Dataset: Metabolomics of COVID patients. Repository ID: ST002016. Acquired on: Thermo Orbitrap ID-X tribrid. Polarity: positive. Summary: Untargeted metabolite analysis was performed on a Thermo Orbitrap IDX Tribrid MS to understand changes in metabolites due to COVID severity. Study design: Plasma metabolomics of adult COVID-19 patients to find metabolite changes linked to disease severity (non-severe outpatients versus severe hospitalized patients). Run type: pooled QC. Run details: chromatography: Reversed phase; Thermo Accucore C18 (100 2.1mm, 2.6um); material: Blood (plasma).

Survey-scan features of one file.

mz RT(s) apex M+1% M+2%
131.082 270 6.0e5 - -
516.115 270 4.9e5 23 -
239.088 270 3.7e5 - -
199.073 270 3.1e5 - -
199.091 270 2.6e5 - -
114.039 270 2.5e5 - -
121.065 270 2.4e5 - -
350.207 270 2.3e5 - -
275.034 270 2.2e5 - -
130.052 270 1.9e5 - -
69.034 270 1.8e5 - -
293.108 270 8.5e5 - -
273.038 270 5.2e5 - -
293.107 270 4.8e5 - -
127.039 270 4.1e5 - -
123.044 270 3.1e5 - -
277.086 270 2.0e5 - -
177.091 270 1.7e5 - -
205.082 271 1.2e6 - -
293.117 271 1.9e5 - -
254.139 272 1.6e6 13 -
160.060 272 1.3e6 - -
150.128 272 9.6e5 - -
293.088 272 7.4e5 - -
235.086 272 6.3e5 - -
250.111 273 2.5e5 - -
372.022 273 1.7e5 - -
113.060 273 1.6e5 - -
132.044 274 1.3e6 12 -
235.099 274 7.7e5 - -
72.081 274 1.7e5 - -
261.145 275 1.1e6 13 -
177.092 275 1.9e5 - -
144.066 275 1.6e5 - -
84.961 275 1.7e5 - -
234.080 276 2.8e5 - -
168.596 276 1.6e5 - -
241.070 276 2.1e5 - -
84.081 277 1.8e5 - -
316.176 278 5.4e5 27 -
166.026 279 1.3e6 - -
426.212 279 1.1e6 24 -
284.207 279 2.4e5 - -
223.005 279 1.9e5 - -
293.091 280 7.6e5 - -
211.058 280 5.8e5 - -
256.176 280 5.4e5 - -
277.105 280 4.4e5 - -
273.028 280 2.2e5 - -
323.102 280 3.0e5 - -
95.049 280 1.7e5 - -
189.076 280 1.6e5 - -
111.044 280 1.5e5 - -
384.115 281 5.7e5 - -
129.055 281 1.7e5 - -
252.073 281 1.7e5 - -
291.075 282 2.9e5 - -
214.063 282 1.6e5 - -
270.155 282 7.2e5 11 -
227.176 282 1.9e5 - -
136.073 283 1.0e6 6 -
181.061 283 7.5e5 8 -
291.084 283 3.8e5 - -
298.186 283 2.1e5 - -
235.117 283 1.8e5 - -
298.097 283 3.7e5 - -
245.100 283 2.3e5 - -
145.050 284 4.5e5 - -
287.124 284 3.8e5 - -
238.107 284 3.3e5 - -
115.076 284 2.3e5 - -
198.044 284 1.9e5 - -
237.099 284 1.7e5 - -
160.061 284 1.1e6 - -
114.094 284 2.4e5 - -
205.047 284 2.0e5 - -
412.197 284 1.8e5 - -
114.094 284 1.6e5 - -
244.663 285 9.1e5 27 -
235.086 285 5.8e5 - -
234.008 285 4.6e5 - -
257.055 285 1.5e5 - -
267.018 285 4.5e5 - -
158.118 285 1.6e5 - -
114.094 285 1.5e5 - -
342.155 286 3.5e5 - -
177.091 286 1.6e5 - -
426.212 287 9.3e5 24 -
414.054 287 5.2e5 12 -
333.075 287 1.6e5 - -
262.119 288 1.9e5 - -
447.972 288 1.5e5 - -
218.081 288 8.5e5 17 -
281.113 288 4.4e5 - -
197.067 288 3.1e5 - -
102.092 288 2.8e5 - -
228.069 288 2.3e5 - -
231.120 290 1.8e5 - -
119.086 291 4.2e5 - -
196.060 291 1.5e5 - -
